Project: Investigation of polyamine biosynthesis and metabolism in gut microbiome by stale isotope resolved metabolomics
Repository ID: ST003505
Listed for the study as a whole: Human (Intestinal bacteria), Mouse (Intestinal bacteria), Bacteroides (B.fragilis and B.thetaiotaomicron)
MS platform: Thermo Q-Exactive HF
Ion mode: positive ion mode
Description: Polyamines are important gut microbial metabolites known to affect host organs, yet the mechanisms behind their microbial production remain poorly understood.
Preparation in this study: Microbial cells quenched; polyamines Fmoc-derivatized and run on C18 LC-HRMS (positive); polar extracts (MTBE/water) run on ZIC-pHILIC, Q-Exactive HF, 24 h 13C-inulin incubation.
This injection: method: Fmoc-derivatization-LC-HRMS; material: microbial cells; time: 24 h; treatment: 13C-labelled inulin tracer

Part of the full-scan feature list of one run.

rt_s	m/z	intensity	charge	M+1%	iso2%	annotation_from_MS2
199	243.133	4.2e6	1	11	-	C11H19N2O4+
202	107.049	1.3e7	-	-	-
204	385.244	9.3e6	1	19	-	C18H33N4O5+
204	99.081	7.4e6	-	-	-
204	114.091	5.1e6	-	-	-
206	104.050	4.8e6	-	-	-
209	89.060	4.0e6	-	-	-
221	99.081	7.4e6	-	-	-
226	326.705	4.3e6	2	39	-
231	243.134	1.2e7	1	12	1	C11H19N2O4+
232	89.060	4.0e6	-	-	-
238	89.060	4.1e6	-	-	-
241	104.050	4.7e6	-	-	-
244	491.286	1.5e7	1	27	5	C25H39N4O6+
245	211.144	1.4e7	1	12	-
245	89.060	4.0e6	-	-	-
253	277.118	4.5e6	1	16	1
253	104.050	4.4e6	-	-	-
253	198.127	9.0e6	1	16	1	C14H16N+
255	99.081	7.4e6	-	-	-
257	242.153	1.2e7	1	17	1	C16H20NO+
258	211.144	6.3e6	1	12	-
260	104.050	4.6e6	-	-	-
261	99.081	7.9e6	-	-	-
261	376.222	7.0e6	1	22	-
261	101.060	6.0e6	1	7	-
262	505.301	5.4e6	1	26	5
263	245.128	2.8e7	1	16	1
263	496.276	6.4e6	1	26	6
266	430.243	6.1e6	1	23	4
268	89.060	4.1e6	-	-	-
268	345.220	1.8e7	2	37	-
269	376.186	6.5e6	2	38	-
269	751.365	4.2e6	1	44	11
271	107.049	1.3e7	1	8	-
273	89.060	4.0e6	-	-	-
274	379.707	9.5e6	2	41	-
277	99.081	7.5e6	-	-	-
279	245.128	1.6e7	1	14	-
279	131.162	1.2e7	-	-	-
281	104.050	4.3e6	-	-	-
281	530.297	4.4e6	1	32	6
286	550.792	5.6e6	2	65	-
291	99.081	7.4e6	-	-	-
291	89.060	3.9e6	-	-	-
293	218.211	1.4e7	1	12	-
293	174.185	7.2e6	1	12	-
294	135.080	7.0e6	1	11	-	C9H11O+
294	299.148	6.3e6	1	16	2
294	344.206	5.5e6	-	-	-	C17H30NO6+
294	165.076	4.9e6	1	7	-	C6H13O5+
296	99.081	7.2e6	-	-	-
300	262.237	7.5e6	1	16	2
303	562.820	1.0e7	2	63	-
304	89.060	4.0e6	-	-	-
304	179.085	4.3e6	-	-	-
306	445.244	5.1e6	2	53	-
307	481.752	6.3e6	2	53	-
312	99.081	7.6e6	-	-	-
314	99.081	7.8e6	-	-	-
318	89.060	3.9e6	-	-	-
320	378.144	5.6e7	1	22	3
321	131.162	1.3e7	-	-	-
326	387.137	5.6e6	1	23	5
326	369.180	1.1e7	1	26	4
327	89.060	3.8e6	-	-	-
328	104.050	3.9e6	-	-	-
328	99.081	7.4e6	-	-	-
328	488.228	5.8e6	1	34	5
332	397.186	1.2e8	1	23	4
334	99.081	7.3e6	-	-	-
338	369.180	7.2e6	1	22	4	C21H25N2O4+
340	456.212	5.6e6	1	26	5	C24H30N3O6+
342	470.228	7.9e6	1	28	4	C25H32N3O6+
344	440.217	3.9e6	1	27	11
345	355.165	1.9e7	1	21	4
345	280.136	1.0e7	1	16	5
347	99.081	7.1e6	-	-	-
349	99.081	7.3e6	-	-	-
353	468.249	1.8e7	1	29	5	C26H34N3O5+
355	179.085	1.4e7	1	16	-
355	374.197	6.4e6	1	34	-
355	369.180	3.0e8	1	23	4
355	373.193	4.7e6	-	-	-
355	101.060	5.6e6	-	-	-
356	99.081	7.2e6	-	-	-
356	246.242	5.7e6	1	17	2	C14H32NO2+
356	668.310	4.2e6	1	39	12
356	104.050	3.9e6	-	-	-
358	130.159	2.0e8	-	-	-	C8H20N+
358	611.306	4.7e6	1	34	9	C32H43N4O8+
358	202.216	4.7e6	1	13	-
362	463.098	8.6e7	1	24	8
362	99.081	7.3e6	-	-	-
365	482.264	1.1e7	1	29	5
372	89.060	3.9e6	-	-	-
375	495.071	2.3e7	1	24	12
378	131.162	1.7e7	-	-	-
388	99.081	7.2e6	-	-	-
390	89.060	3.9e6	-	-	-
